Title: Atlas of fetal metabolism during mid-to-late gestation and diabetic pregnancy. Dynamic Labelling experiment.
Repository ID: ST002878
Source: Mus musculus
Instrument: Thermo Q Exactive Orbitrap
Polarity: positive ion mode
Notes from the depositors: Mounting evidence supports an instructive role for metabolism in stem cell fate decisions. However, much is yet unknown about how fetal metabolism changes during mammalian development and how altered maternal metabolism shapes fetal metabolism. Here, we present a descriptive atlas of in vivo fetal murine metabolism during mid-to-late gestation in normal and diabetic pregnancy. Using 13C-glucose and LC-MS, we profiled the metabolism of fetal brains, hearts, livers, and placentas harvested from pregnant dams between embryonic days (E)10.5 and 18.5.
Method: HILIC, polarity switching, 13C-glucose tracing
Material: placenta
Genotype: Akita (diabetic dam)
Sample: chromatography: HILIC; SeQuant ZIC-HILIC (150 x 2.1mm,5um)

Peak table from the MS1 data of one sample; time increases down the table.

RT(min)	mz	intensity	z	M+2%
9.55	831.583	1.3e4	3	-
9.55	997.900	1.3e4	-	-
9.55	900.296	1.3e4	-	-
9.55	216.066	1.1e4	-	-
9.55	705.182	1.1e4	-	-
9.55	78.881	1.0e4	-	-
9.55	342.138	1.0e4	-	-
9.55	160.967	6.6e3	-	-
9.55	78.865	6.2e3	-	-
9.55	250.891	6.2e3	-	-
9.55	335.157	6.0e3	-	-
9.55	266.914	5.5e3	-	-
9.60	146.165	2.5e4	-	-
9.60	146.117	2.2e4	-	-
9.60	892.288	2.0e4	-	-
9.60	234.917	1.9e4	-	-
9.60	168.946	1.2e4	-	-
9.60	244.932	8.0e3	-	-
9.60	304.898	6.8e3	-	-
9.60	246.921	5.9e3	-	-
9.60	124.059	5.8e3	-	-
9.60	277.158	5.6e3	-	-
9.66	187.000	5.9e4	-	-
9.66	140.994	3.3e4	-	-
9.66	230.964	2.5e4	-	-
9.66	404.024	1.5e4	-	-
9.66	161.128	1.3e4	-	-
9.66	190.010	9.4e3	-	-
9.72	260.196	6.9e4	-	-
9.72	221.149	4.9e4	-	-
9.72	327.078	3.4e4	-	-
9.72	208.982	3.0e4	-	-
9.72	305.097	9.6e3	-	-
9.72	203.183	5.4e3	-	-
9.78	238.037	3.3e4	-	-
9.78	279.092	2.4e4	1	-
9.78	354.025	1.2e4	-	-
9.78	212.077	1.2e4	-	-
9.78	369.022	7.2e3	-	-
9.78	211.169	6.7e3	-	-
